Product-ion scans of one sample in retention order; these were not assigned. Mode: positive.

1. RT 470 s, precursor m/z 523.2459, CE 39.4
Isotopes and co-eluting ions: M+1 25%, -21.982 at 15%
VS [60-100%]	110.031
S [25-60%]	523.243 210.082 123.040
M [5-25%]	347.175 337.171 260.187 260.169 238.109 232.174 190.092 175.108 173.053 105.032

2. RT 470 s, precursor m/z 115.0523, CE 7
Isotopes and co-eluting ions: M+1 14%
VS [60-100%]	115.052
W [0-5%]	115.007

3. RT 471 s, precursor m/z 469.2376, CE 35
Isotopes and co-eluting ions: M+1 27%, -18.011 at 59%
VS [60-100%]	184.070
S [25-60%]	104.106
M [5-25%]	243.137 215.140 201.127 197.130 166.060 124.997 123.114
W [0-5%]	257.147 257.057 211.143 187.142 173.129

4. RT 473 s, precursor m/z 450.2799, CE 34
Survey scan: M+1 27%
VS [60-100%]	285.148 223.108 211.124 205.143 203.103 133.060 124.101 111.080
S [25-60%]	323.166 277.156 249.120 180.104 171.074 151.070

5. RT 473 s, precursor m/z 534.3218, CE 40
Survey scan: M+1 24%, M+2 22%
VS [60-100%]	291.197 289.172 259.165 259.128 257.147 201.085 163.071
S [25-60%]	331.183 289.143 285.139 215.139 194.103 177.089 163.106

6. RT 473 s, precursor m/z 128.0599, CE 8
VS [60-100%]	128.060
M [5-25%]	102.045
W [0-5%]	115.054 113.959 101.036

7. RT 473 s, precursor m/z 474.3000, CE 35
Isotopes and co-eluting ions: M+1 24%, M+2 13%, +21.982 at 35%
VS [60-100%]	260.167 217.122 169.062 105.066 105.037
S [25-60%]	291.186 275.194 250.104 177.066 175.015 162.041 135.074 121.096 111.077

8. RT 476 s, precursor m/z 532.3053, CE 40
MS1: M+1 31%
VS [60-100%]	257.148 229.117
S [25-60%]	303.153 289.136 285.139 230.081 213.125 201.086 173.094 161.055 119.083
M [5-25%]	349.194 261.141 123.040

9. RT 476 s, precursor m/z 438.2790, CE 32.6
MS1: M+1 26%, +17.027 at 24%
VS [60-100%]	335.172 216.107 157.096 119.084 109.100 105.029
S [25-60%]	282.150 229.080 223.108 221.126 196.116 193.104 158.064 145.098

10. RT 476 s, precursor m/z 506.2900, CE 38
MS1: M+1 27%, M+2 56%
VS [60-100%]	291.152 231.133 105.032
S [25-60%]	305.168 273.146 263.160 259.128 245.150 229.119 203.139
M [5-25%]	289.139 277.175 257.113 161.090

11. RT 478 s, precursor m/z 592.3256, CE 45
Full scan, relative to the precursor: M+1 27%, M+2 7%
VS [60-100%]	299.158
S [25-60%]	391.205 387.174 359.182 331.186 313.172 271.164 253.152 135.076
M [5-25%]	341.170 303.190 257.153 235.131 129.050

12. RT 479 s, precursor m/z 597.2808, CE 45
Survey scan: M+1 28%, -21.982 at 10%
VS [60-100%]	110.032
S [25-60%]	123.039
M [5-25%]	210.085
W [0-5%]	597.275 377.217 335.190 329.185 194.122 173.052 167.080 157.061 124.042 111.084 111.034

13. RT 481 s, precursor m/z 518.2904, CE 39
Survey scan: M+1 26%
VS [60-100%]	303.154 271.129 229.119
S [25-60%]	289.173 289.138 275.159 257.114 243.134 201.125 107.083
M [5-25%]	317.167 225.122 215.142 187.110

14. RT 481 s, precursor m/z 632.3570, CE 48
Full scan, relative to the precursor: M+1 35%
VS [60-100%]	297.144 287.159 117.069
S [25-60%]	403.206 389.155 343.182 339.155 329.172 325.135 283.160 269.149 251.137 210.081 109.061

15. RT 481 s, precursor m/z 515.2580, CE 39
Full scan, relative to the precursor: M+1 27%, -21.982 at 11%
VS [60-100%]	515.253 513.238 210.081
S [25-60%]	271.165 123.037 110.033
M [5-25%]	399.176 345.198 273.181 253.158 186.080 121.062 121.013 104.101

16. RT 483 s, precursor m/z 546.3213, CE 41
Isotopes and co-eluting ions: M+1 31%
VS [60-100%]	299.157 257.113 229.117 215.101
S [25-60%]	317.163 317.132 271.159 271.091 261.137 257.148 191.145 184.071 179.101 147.039

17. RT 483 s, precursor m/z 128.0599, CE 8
VS [60-100%]	128.060
M [5-25%]	102.045
W [0-5%]	125.037 115.045 103.047

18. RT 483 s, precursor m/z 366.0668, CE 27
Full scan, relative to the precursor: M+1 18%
VS [60-100%]	366.066
S [25-60%]	152.067 122.057
M [5-25%]	333.086 318.063 309.179 293.071 216.011 184.041 138.052
W [0-5%]	336.019 261.121 221.132 119.082

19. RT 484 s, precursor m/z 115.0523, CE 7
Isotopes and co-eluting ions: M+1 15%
VS [60-100%]	115.052

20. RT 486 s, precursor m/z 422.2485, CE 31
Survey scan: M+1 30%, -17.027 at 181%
VS [60-100%]	281.147 277.116 235.145 207.115
S [25-60%]	350.033 282.153 268.136 267.132 263.136 249.125 239.142 236.143 235.110 221.127

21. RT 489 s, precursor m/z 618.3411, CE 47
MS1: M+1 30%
VS [60-100%]	371.180 339.155 329.170 297.142 269.149
S [25-60%]	403.205 357.164 329.202 315.190 283.166 279.131 237.160 173.091 161.058

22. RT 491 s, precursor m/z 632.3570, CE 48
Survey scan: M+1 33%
VS [60-100%]	385.154 357.157 343.182 311.155 165.088
S [25-60%]	329.164 317.120 297.158 297.142 269.150 233.112 228.068 165.056 159.079

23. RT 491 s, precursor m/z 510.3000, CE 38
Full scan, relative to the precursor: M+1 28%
VS [60-100%]	319.163 309.178 209.092
S [25-60%]	337.177 305.151 291.169 289.153 278.121 223.108 207.111 199.110 171.113 143.080 131.082

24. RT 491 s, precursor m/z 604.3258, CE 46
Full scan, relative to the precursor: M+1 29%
VS [60-100%]	329.170 297.145
S [25-60%]	431.195 371.180 357.161 343.188 325.137 315.154 311.158 269.149 251.136 241.151 203.104 104.105

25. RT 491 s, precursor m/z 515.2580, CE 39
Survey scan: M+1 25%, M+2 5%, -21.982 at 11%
VS [60-100%]	515.254
S [25-60%]	257.148 110.031
M [5-25%]	513.241 339.150 299.158 209.087 177.090 171.112 167.062 149.053 123.045 112.035 104.105

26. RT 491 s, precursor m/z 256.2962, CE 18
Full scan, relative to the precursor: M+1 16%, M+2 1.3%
VS [60-100%]	256.296
W [0-5%]	226.162 214.035 213.034 197.133 181.102 181.078 157.096 150.100 144.053 141.068 134.058 119.083 109.096

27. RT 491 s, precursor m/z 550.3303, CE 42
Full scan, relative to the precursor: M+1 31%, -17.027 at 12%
VS [60-100%]	138.061 104.106
S [25-60%]	315.184 307.164 291.187 285.234 271.125 231.172 227.148 207.133 146.993 146.976 137.091 135.113

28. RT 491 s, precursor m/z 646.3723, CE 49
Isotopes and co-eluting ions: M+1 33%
VS [60-100%]	449.241 327.154 277.152 265.154 263.136 261.143 242.121 221.110 203.111 175.037 171.115 143.031 124.045
S [25-60%]	297.146

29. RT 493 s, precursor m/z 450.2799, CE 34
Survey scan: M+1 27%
VS [60-100%]	245.132 229.116 189.087 161.104 155.090 135.114 123.079 115.053
S [25-60%]	257.146 239.100 220.117 211.107 163.106 139.072

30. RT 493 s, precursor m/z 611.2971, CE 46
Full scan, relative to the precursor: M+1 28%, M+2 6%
VS [60-100%]	611.295 195.062 110.031
S [25-60%]	174.091 123.040
M [5-25%]	609.276 336.161 237.107 210.084 175.106 135.076 124.047 111.036 105.031

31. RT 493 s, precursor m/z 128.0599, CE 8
VS [60-100%]	128.060
W [0-5%]	115.052 111.042 102.044

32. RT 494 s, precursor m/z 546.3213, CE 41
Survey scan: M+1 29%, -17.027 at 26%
VS [60-100%]	184.070
S [25-60%]	271.164 257.149
M [5-25%]	331.182 299.156 286.147 285.179 285.140 271.128 229.155 125.000 121.062 107.083 104.104

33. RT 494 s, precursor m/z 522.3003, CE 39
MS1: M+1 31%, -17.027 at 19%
VS [60-100%]	184.070
S [25-60%]	104.106
M [5-25%]	317.150 307.163 289.154 197.090 185.074 183.076 124.998
W [0-5%]	321.181 261.123 211.108 171.078 166.061

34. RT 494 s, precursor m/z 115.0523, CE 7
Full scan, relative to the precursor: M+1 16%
VS [60-100%]	115.052
W [0-5%]	113.035

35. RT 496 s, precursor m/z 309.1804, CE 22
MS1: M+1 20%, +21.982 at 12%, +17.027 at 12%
VS [60-100%]	131.083 105.068
S [25-60%]	145.099
M [5-25%]	193.096 171.114 167.083 157.097 143.083 135.077 119.083 117.067 105.032
W [0-5%]	181.097 132.084

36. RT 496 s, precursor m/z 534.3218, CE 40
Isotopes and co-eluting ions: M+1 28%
VS [60-100%]	287.160 273.181 259.164 185.132
S [25-60%]	351.210 319.179 305.168 299.159 291.188 285.142 257.147 241.156 231.171 229.156

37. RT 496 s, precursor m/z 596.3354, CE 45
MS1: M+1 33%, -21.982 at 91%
VS [60-100%]	199.110 171.114 143.082
S [25-60%]	363.192 345.178 317.185 104.105
M [5-25%]	335.191 277.153 249.125 231.131 169.095 113.059 105.032

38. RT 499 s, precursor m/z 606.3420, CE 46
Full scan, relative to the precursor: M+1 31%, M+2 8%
VS [60-100%]	359.178 331.183 313.173 299.158 297.143
S [25-60%]	373.196 345.200 329.171 325.135 285.144 281.148 271.163 269.150 175.109

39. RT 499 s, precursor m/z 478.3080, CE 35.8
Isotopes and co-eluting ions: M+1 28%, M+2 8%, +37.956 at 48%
VS [60-100%]	325.191 269.146 239.136 123.113 117.065 107.083
S [25-60%]	239.174 203.138 175.074 172.114 147.112 135.116 127.074 124.016

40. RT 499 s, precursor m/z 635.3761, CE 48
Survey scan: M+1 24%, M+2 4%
VS [60-100%]	331.187 299.158
S [25-60%]	406.219 401.190 387.172 351.124 341.166 331.224 326.136 271.161 221.112 175.107 163.072 139.068

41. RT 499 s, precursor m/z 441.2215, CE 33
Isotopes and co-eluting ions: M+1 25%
VS [60-100%]	135.078 105.069
S [25-60%]	317.169 275.172 233.127 189.086 185.093 171.078 169.098 143.084 129.065 127.029 112.081 105.032

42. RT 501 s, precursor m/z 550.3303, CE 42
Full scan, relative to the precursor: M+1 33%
VS [60-100%]	193.100 179.079 163.072 157.097 151.070
S [25-60%]	332.162 261.159 247.142 241.119 203.138 199.104 197.088 143.082 138.063

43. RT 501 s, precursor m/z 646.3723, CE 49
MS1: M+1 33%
VS [60-100%]	357.159 297.144
S [25-60%]	459.234 371.216 311.159 311.122 301.135 273.141 241.151 201.087 199.143 183.079 169.094 105.035

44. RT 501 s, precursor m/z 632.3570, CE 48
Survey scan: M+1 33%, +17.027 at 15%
VS [60-100%]	315.190 311.153 297.144 296.040 289.157 247.130
S [25-60%]	421.236 367.180 325.135 304.060 301.139 297.112 178.915 129.067

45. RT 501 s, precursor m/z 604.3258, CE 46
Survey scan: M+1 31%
VS [60-100%]	297.143
S [25-60%]	357.161 329.169 283.165 269.146 111.034 110.033
M [5-25%]	343.184 311.158 290.136 279.132 241.153 223.109 195.109

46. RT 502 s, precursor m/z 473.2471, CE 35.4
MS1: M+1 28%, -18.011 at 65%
VS [60-100%]	335.190 307.168 209.093 171.075 150.096 147.113 141.063 135.079 129.067 109.062
S [25-60%]	299.137 247.110 225.085 111.077

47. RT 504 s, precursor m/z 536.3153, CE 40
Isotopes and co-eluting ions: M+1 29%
VS [60-100%]	259.163 143.083
S [25-60%]	400.211 319.184 307.160 301.172 291.187 287.160 231.167 200.071 163.071 135.076 123.041 104.103

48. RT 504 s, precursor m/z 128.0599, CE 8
VS [60-100%]	128.060
M [5-25%]	102.046
W [0-5%]	126.049 115.043 103.046 101.039

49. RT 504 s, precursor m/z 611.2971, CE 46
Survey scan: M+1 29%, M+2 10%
VS [60-100%]	195.062
S [25-60%]	611.294 210.083 174.087 110.031
M [5-25%]	309.131 239.144 200.107 199.114 171.112 169.095 143.081 123.037 104.106

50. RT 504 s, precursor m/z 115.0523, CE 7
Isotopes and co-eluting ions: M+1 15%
VS [60-100%]	115.052
W [0-5%]	115.125 114.088 113.962

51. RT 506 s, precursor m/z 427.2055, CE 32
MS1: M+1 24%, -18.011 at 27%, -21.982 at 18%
VS [60-100%]	171.077 143.081 105.068
S [25-60%]	289.153 279.168 271.142 221.090 172.084 169.096 141.069 135.076 129.067 107.082 105.032

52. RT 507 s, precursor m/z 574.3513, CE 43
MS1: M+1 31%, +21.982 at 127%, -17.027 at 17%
VS [60-100%]	105.030
S [25-60%]	314.133 285.142 257.146 232.140 229.120 219.136 185.129 184.066 169.081 143.089 138.059 135.076 105.068

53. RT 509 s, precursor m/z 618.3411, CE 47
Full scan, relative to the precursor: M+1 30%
VS [60-100%]	297.143
S [25-60%]	343.186 329.168 325.134 311.158 269.150 187.070
M [5-25%]	371.180 357.165 315.191 283.167 279.133 251.139 235.128

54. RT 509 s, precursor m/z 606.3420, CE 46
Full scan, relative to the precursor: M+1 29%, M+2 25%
VS [60-100%]	433.215 359.178 331.186 327.153 313.178 299.161 271.162 235.126
S [25-60%]	391.203 359.203 341.163 285.176 269.145 175.110

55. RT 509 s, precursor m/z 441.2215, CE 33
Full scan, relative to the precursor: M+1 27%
VS [60-100%]	303.170 261.157 239.102 167.080 143.082 137.092 121.099 121.069 109.064 107.085
S [25-60%]	307.159 199.118 157.101 133.099

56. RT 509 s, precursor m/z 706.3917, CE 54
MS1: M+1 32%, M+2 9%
VS [60-100%]	367.184 135.076
S [25-60%]	441.174 399.208 381.197 371.214 369.198 353.203 339.188 321.179 303.170 229.116 217.081 163.069

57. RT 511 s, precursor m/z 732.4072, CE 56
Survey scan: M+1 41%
VS [60-100%]	365.163 361.120 320.076
S [25-60%]	471.228 457.204 341.202 325.141 309.179 246.196 229.115 209.088 177.085 121.065 112.074

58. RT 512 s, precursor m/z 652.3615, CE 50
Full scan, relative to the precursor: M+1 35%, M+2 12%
VS [60-100%]	105.032
S [25-60%]	336.109 321.184 303.151 229.115 225.121 211.108 210.041 203.103 187.069 184.072 173.071 161.055 151.070

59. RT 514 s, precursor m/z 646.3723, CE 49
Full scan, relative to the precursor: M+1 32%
VS [60-100%]	297.145 269.145 211.122 155.068 123.036 105.033
S [25-60%]	357.160 315.195 274.947 250.130 193.117 165.087 109.062 105.066

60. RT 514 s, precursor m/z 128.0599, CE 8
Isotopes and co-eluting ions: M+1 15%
VS [60-100%]	128.060
W [0-5%]	126.044 102.044

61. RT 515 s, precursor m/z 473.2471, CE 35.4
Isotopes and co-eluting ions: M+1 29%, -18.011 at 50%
VS [60-100%]	289.154 261.156 197.092 193.098 129.066 121.097 105.032
S [25-60%]	233.123 225.090 223.108 171.076 135.076 131.082 107.078

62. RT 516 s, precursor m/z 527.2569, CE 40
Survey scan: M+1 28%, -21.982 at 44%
VS [60-100%]	527.255 110.031 104.105
S [25-60%]	227.198 210.082 142.090 124.996 123.038
M [5-25%]	255.136 184.069 167.083 166.058 162.951 136.928

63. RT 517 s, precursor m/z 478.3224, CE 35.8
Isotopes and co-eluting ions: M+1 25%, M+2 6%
VS [60-100%]	166.060 163.013 124.997
S [25-60%]	478.321 419.244 184.118
M [5-25%]	281.058 269.146 265.115 164.015 145.097 139.109 135.117 105.043

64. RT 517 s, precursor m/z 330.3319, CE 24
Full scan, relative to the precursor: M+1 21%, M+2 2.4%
VS [60-100%]	330.332
M [5-25%]	312.324 106.084
W [0-5%]	286.305 275.135 258.214 174.994 171.078 163.107 149.039 144.052 109.068 105.067 102.089

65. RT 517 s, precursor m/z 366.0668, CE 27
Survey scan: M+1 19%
VS [60-100%]	366.066 122.058
S [25-60%]	152.068
M [5-25%]	336.020 332.074 318.060 309.180 293.073 189.125 184.039 138.053 135.084 131.083 105.068

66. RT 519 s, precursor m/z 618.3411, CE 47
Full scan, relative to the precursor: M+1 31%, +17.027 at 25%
VS [60-100%]	297.144 269.154
S [25-60%]	357.194 343.185 339.152 325.167 325.137 311.160 301.172 265.115 255.131 161.091 137.094 107.045

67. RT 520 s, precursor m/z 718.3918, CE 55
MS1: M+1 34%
VS [60-100%]	337.172
S [25-60%]	425.183 397.194 383.211 383.174 379.181 369.208 365.168 351.188 351.156 261.121 235.132 193.080 105.067

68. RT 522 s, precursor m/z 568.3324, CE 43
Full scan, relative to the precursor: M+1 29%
VS [60-100%]	184.070 104.105
M [5-25%]	124.998
W [0-5%]	243.167 185.077 166.060 163.008 150.096 146.980 119.080

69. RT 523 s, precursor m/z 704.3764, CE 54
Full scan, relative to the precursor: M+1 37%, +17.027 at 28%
VS [60-100%]	397.195 365.168 351.189 337.176
S [25-60%]	517.239 285.139 223.109 201.084 185.050 183.113 169.097 143.081 141.067 127.082

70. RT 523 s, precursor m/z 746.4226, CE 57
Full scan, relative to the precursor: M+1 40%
VS [60-100%]	319.158
S [25-60%]	471.197 391.246 387.212 367.187 365.168 363.188 337.173 304.076 175.101 164.945 147.078 142.100 105.032

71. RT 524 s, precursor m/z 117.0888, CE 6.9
VS [60-100%]	117.089 115.051

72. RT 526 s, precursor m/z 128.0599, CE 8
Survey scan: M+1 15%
VS [60-100%]	128.060
W [0-5%]	126.042 111.040 102.044

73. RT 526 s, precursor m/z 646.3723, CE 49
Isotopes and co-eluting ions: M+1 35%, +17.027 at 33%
VS [60-100%]	325.173
S [25-60%]	371.213 361.226 357.200 354.198 311.156 306.115 304.079 284.170 207.099 139.080
M [5-25%]	297.180 171.074 147.069

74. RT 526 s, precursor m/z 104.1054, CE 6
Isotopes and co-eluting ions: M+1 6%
VS [60-100%]	104.105
W [0-5%]	103.054

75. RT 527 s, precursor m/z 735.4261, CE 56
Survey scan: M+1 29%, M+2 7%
VS [60-100%]	519.260 459.226 385.232 367.181 339.189 317.172 271.126 257.113 211.107 165.087 135.077 121.099 107.084
S [25-60%]	205.117

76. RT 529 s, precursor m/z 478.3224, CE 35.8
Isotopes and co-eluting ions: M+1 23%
VS [60-100%]	163.012
S [25-60%]	478.324 166.058 124.998
M [5-25%]	419.251 315.128 223.110 184.081 184.066 181.024 136.997 130.068 109.100 106.987

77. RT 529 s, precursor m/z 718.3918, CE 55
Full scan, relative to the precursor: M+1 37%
VS [60-100%]	425.196 397.194 365.168 337.174 323.194 211.107
S [25-60%]	411.201 351.188 319.165 309.176 273.145 207.135 203.100 202.092

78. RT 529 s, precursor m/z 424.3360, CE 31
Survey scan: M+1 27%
VS [60-100%]	267.132 239.133 175.144 149.094 105.067 103.036
S [25-60%]	320.085 305.156 160.113 144.096 125.131 123.117 109.063 107.083

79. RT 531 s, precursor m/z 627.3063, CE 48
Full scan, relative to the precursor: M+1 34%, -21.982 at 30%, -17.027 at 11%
VS [60-100%]	123.038 110.031
S [25-60%]	627.305
M [5-25%]	346.216 320.193 249.117 213.125 210.086 199.105 199.088 199.068 161.093 135.036 121.062

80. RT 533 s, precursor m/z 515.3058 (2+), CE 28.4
VS [60-100%]	104.105
M [5-25%]	478.321 184.069 162.946
W [0-5%]	555.169 431.183 404.186 375.188 297.155 296.052 240.097 223.075 123.117 115.073

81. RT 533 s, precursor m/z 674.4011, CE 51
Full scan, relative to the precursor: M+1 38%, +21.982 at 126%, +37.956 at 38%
VS [60-100%]	161.057
S [25-60%]	524.277 445.227 397.209 385.195 327.186 325.172 325.140 311.179 311.158 297.178 277.135 145.096 124.077

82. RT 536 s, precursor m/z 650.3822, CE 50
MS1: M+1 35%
VS [60-100%]	393.214 347.191 203.100 107.083
S [25-60%]	357.183 323.141 305.187 299.138 209.114 177.124 171.074 161.125 105.067 105.032

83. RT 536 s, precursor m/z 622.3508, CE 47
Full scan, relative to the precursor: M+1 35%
VS [60-100%]	209.128 171.079 143.082 121.097
S [25-60%]	371.189 347.197 287.137 261.140 207.111 175.108 171.114 169.099 163.072 119.082

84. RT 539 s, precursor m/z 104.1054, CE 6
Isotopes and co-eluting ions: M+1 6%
VS [60-100%]	104.105
W [0-5%]	103.053

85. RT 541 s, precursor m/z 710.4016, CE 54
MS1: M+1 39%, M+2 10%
VS [60-100%]	403.220 293.146 231.133 199.108 175.108 171.113 143.082 131.083 105.076
S [25-60%]	383.202 267.132 225.087 211.113 127.074

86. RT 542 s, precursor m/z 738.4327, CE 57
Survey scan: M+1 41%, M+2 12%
VS [60-100%]	199.109 143.083 135.076
S [25-60%]	342.237 285.098 267.131 257.129 247.126 233.150 225.085 209.116 209.092 193.095 179.101

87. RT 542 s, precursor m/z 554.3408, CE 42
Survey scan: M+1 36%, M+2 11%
VS [60-100%]	222.131 210.132 196.113 138.065 105.030 104.105
S [25-60%]	231.113 171.075 162.942 146.103 124.108 123.114 123.075 101.058

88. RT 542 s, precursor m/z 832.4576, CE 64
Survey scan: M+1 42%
VS [60-100%]	507.229 184.071
S [25-60%]	829.359 497.237 459.239 413.183 331.147 267.028 251.122 215.141 173.089 170.066 135.078 104.105

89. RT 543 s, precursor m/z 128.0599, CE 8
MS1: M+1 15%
VS [60-100%]	128.059
M [5-25%]	102.045

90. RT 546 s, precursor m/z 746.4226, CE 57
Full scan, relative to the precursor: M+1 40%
VS [60-100%]	439.238 397.232 351.183 350.074 329.167 257.169 201.118
S [25-60%]	361.206 338.126 320.074 233.066 211.142 197.093 167.067

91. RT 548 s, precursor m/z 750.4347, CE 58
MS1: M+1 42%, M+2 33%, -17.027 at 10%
VS [60-100%]	356.158 336.108 271.125 259.125 219.131 175.143 167.066 153.093 109.104
S [25-60%]	368.216 357.193 303.151 210.081 149.128

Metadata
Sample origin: Homo sapiens
Acquired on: Agilent 6550 QTOF
Clinical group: unexplained infertility
Material: follicular fluid
Method: RPLC positive mode
Run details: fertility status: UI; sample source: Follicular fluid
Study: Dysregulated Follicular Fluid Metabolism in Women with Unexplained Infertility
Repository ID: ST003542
